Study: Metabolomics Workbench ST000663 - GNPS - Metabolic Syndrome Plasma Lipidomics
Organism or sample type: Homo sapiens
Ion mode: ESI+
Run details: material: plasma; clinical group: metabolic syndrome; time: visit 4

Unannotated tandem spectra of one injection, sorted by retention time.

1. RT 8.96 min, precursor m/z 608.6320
- 254.2868 1
- 268.2989 26
- 286.3109 5
- 340.3595 11
- 590.6166 26
- 606.7549 1
- 608.6296 100

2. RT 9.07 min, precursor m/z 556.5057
- 128.1420 19
- 133.0853 4
- 165.0924 71
- 223.0674 7
- 373.1055 14
- 413.2863 10
- 429.3658 11
- 539.4060 11
- 539.4650 11
- 556.5062 100

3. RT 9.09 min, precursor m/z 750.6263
- 88.1141 11
- 432.3565 5
- 634.6398 3
- 709.3770 100
- 750.6265 32

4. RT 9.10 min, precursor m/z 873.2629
- 59.0631 7
- 184.0772 12
- 575.4932 20
- 599.5036 10
- 601.5194 11
- 785.5565 6
- 785.5931 5
- 855.7153 10
- 870.5132 5
- 873.2702 100

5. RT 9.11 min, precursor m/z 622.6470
- 268.2992 18
- 282.3165 10
- 286.3044 3
- 300.3153 2
- 340.3623 3
- 354.3716 7
- 604.6323 32
- 604.6646 4
- 622.6436 100

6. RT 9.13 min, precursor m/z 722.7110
- 59.0632 11
- 367.3349 3
- 369.3492 53
- 425.3615 5
- 671.5653 11
- 687.6243 7
- 704.6004 5
- 704.6866 4
- 705.4938 10
- 722.7054 100

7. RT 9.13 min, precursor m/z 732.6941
- 88.1136 19
- 184.0757 18
- 337.2718 8
- 370.3559 12
- 435.3783 11
- 646.6374 13
- 674.6339 6
- 697.5868 9
- 697.6422 6
- 732.6958 100

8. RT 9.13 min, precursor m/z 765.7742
- 88.1133 6
- 102.1291 53
- 340.2820 4
- 446.3475 6
- 579.5420 3
- 580.5369 80
- 646.6277 5
- 664.6702 17
- 705.4868 4
- 765.7767 100

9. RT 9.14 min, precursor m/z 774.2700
- 221.0835 11
- 225.0418 6
- 236.2389 6
- 239.0931 9
- 282.0626 6
- 295.1063 14
- 369.1371 5
- 370.1220 8
- 755.7170 10
- 774.2696 100

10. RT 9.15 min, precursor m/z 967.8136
- 124.9988 1
- 184.0729 15
- 880.6950 3
- 880.7194 8
- 967.8113 100

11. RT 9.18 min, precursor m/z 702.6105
- 263.2305 4
- 355.0698 16
- 369.3486 25
- 371.1129 11
- 429.0844 5
- 445.1205 5
- 685.5062 9
- 685.5558 11
- 685.5750 2
- 702.6149 100

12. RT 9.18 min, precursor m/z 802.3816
- 162.9440 2
- 184.0722 15
- 784.5834 3
- 802.3862 100

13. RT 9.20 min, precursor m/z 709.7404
- 88.1121 44
- 339.2961 21
- 340.2863 23
- 370.3527 72
- 371.3640 50
- 372.3593 36
- 410.3748 30
- 594.5327 24
- 674.6185 100
- 709.7363 35

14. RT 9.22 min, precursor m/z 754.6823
- 88.1132 38
- 184.0728 11
- 369.3420 5
- 551.5156 9
- 571.4783 6
- 696.6445 100
- 696.6998 8
- 736.6409 7
- 737.4858 4
- 737.5433 4

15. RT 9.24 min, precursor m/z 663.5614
- 369.3403 37
- 369.3547 71
- 383.3288 46
- 439.1998 41
- 551.3080 91
- 551.3334 27
- 607.3899 67
- 645.5502 89
- 646.6174 30
- 663.5624 100

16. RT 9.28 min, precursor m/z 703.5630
- 184.0751 6
- 247.1259 3
- 335.2207 3
- 585.4474 2
- 603.4709 3
- 614.4462 5
- 615.4716 15
- 632.4798 7
- 685.5536 14
- 703.5546 100

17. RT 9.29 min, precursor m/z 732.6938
- 88.1133 15
- 184.0721 10
- 337.2765 6
- 339.2856 4
- 369.3516 6
- 435.3846 4
- 672.5827 4
- 697.6047 19
- 715.5424 2
- 732.6877 100

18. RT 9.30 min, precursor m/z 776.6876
- 88.1128 57
- 184.0722 10
- 385.2697 6
- 392.2882 6
- 432.3443 8
- 445.2001 17
- 446.2065 9
- 661.6279 7
- 716.4601 100
- 758.6091 27

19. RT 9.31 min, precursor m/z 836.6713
- 537.4311 5
- 549.4923 7
- 563.4650 16
- 591.4982 6
- 597.4835 6
- 716.4713 9
- 776.6338 13
- 819.6790 5
- 819.7169 5
- 836.6628 100

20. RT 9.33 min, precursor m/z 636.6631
- 268.2996 23
- 286.3093 4
- 296.3277 1
- 368.3892 9
- 618.6523 29
- 634.6133 2
- 636.6609 100

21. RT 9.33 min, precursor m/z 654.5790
- 161.1393 5
- 269.2093 5
- 269.2195 7
- 369.3503 100
- 487.3567 9
- 619.5994 5
- 637.2767 5
- 637.3141 6
- 637.5609 17
- 654.5795 16

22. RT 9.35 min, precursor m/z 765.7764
- 88.1141 30
- 264.2761 8
- 548.4657 9
- 579.5359 15
- 580.5394 56
- 660.6558 20
- 678.6690 10
- 678.7111 10
- 689.5812 17
- 765.7757 100

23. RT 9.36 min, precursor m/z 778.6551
- 221.0458 11
- 237.0417 14
- 473.3221 15
- 489.3257 8
- 491.3333 16
- 743.6194 97
- 760.6577 8
- 761.6133 7
- 761.6379 17
- 778.6551 100

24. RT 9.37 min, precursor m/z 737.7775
- 102.1282 42
- 432.2825 30
- 438.3653 37
- 463.3771 38
- 464.3797 65
- 578.5247 89
- 579.5333 52
- 702.5748 80
- 720.5905 100
- 737.7812 58

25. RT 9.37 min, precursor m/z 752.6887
- 88.1132 26
- 361.2729 8
- 368.2892 2
- 392.3014 5
- 429.3648 1
- 689.2542 2
- 717.5852 2
- 718.6101 6
- 734.5970 3
- 752.6837 100

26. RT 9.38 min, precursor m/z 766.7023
- 88.1128 18
- 102.1293 41
- 151.0753 14
- 184.0730 54
- 191.1051 11
- 475.4294 15
- 581.5379 28
- 661.6693 15
- 706.5132 9
- 749.6128 100

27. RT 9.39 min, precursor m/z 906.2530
- 221.0839 3
- 281.0491 3
- 295.1050 1
- 341.0174 4
- 355.0692 12
- 359.0306 1
- 415.0378 1
- 429.0869 17
- 503.1101 2
- 906.2560 100

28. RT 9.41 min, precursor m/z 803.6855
- 301.1414 4
- 413.2656 100
- 803.6840 18

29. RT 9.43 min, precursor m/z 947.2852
- 59.0625 5
- 88.1134 1
- 102.1304 1
- 917.1083 4
- 944.1931 4
- 947.2841 100

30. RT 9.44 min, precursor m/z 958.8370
- 88.1135 8
- 337.2737 5
- 613.4713 6
- 613.4926 4
- 623.4990 25
- 647.5002 97
- 649.5181 6
- 941.7016 8
- 941.7318 16
- 958.8293 100
